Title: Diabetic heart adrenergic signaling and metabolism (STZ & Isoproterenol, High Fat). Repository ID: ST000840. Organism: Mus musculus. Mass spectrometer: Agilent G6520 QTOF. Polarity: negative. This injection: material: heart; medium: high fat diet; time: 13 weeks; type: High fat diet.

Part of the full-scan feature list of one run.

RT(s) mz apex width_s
1471 370.851 1.2e3 67
1471 78.953 1.2e3 13
1471 562.000 1.1e3 10
1471 677.958 1.0e3 13
1471 191.007 8.4e2 36
1471 291.479 8.4e2 10
1472 338.474 3.1e3 13
1472 310.886 2.5e3 273
1472 194.899 2.5e3 12
1472 599.985 1.5e3 15
1472 352.840 1.3e3 46
1472 294.873 1.3e3 28
1472 506.007 1.3e3 14
1472 566.011 9.6e2 12
1473 382.082 2.9e3 12
1473 299.486 2.3e3 15
1473 206.056 2.3e3 14
1473 581.973 2.2e3 12
1473 312.485 1.9e3 12
1473 274.866 1.7e3 150
1473 347.027 1.2e3 39
1473 983.963 1.0e3 101
1473 238.504 9.7e2 10
1473 342.466 9.7e2 11
1473 174.047 8.4e2 29
1474 266.074 2.0e3 13
1474 293.876 1.4e3 51
1474 377.460 1.2e3 14
1474 138.930 1.1e3 63
1474 329.468 1.1e3 14
1474 347.480 9.1e2 9
1474 250.043 8.5e2 11
1475 346.039 3.0e3 15
1475 503.997 1.0e3 12
1476 172.513 2.8e3 15
1476 603.935 8.7e2 44
1477 290.980 1.2e3 8
1477 114.996 1.1e3 12
1483 337.879 1.2e3 11
1484 194.908 1.9e3 7
1486 259.009 9.0e2 8
1486 330.896 8.6e2 11
1489 364.874 1.4e3 11
1490 366.871 1.0e3 94
1491 398.844 9.1e2 55
1493 1112.946 1.2e3 603
1496 230.904 8.5e2 20
1500 116.951 1.9e3 85
1500 338.881 1.1e3 12
1503 259.907 1.7e3 194
1504 352.844 1.0e3 7
1506 173.946 2.0e3 281
1506 229.001 1.0e3 18
1507 197.944 8.6e2 14
1508 314.887 1.1e3 48
1518 259.006 9.5e2 62
1521 228.998 1.2e3 42
1523 318.869 9.0e2 14
1526 370.851 1.0e3 74
1526 395.845 9.3e2 22
1527 318.866 8.9e2 11
1528 116.951 1.7e3 74
1530 230.903 1.1e3 42
1534 156.936 1.6e3 149
1535 395.850 9.0e2 42
1536 330.899 9.6e2 27
1538 197.944 9.7e2 12
1538 259.004 8.4e2 19
1542 603.932 8.6e2 27
1542 176.035 8.3e2 9
1544 350.841 9.4e2 21
1545 1121.979 9.9e2 156
1546 505.966 1.9e3 25
1548 314.887 1.1e3 14
1549 257.910 2.0e3 243
1553 440.852 1.1e3 122
1555 293.876 1.0e3 54
1556 337.882 1.6e3 125
1558 338.878 1.5e3 91
1559 198.942 2.3e3 354
1561 274.866 1.5e3 93
1561 744.052 1.3e3 11
1562 603.935 1.0e3 45
1563 314.890 1.1e3 14
1565 396.846 3.2e3 204
1565 485.964 1.2e3 12
1565 463.958 1.1e3 12
1565 330.900 1.1e3 5
1566 440.849 1.0e3 16
1567 447.983 3.7e3 12
1568 134.037 1.0e3 11
1569 428.010 8.8e2 11
1572 440.854 1.1e3 22
1572 398.843 1.0e3 36
1573 330.894 1.1e3 6
1573 350.843 9.6e2 73
1574 312.891 2.4e3 141
1574 318.869 9.9e2 54
1575 136.927 3.7e3 320
1575 397.846 1.1e3 116
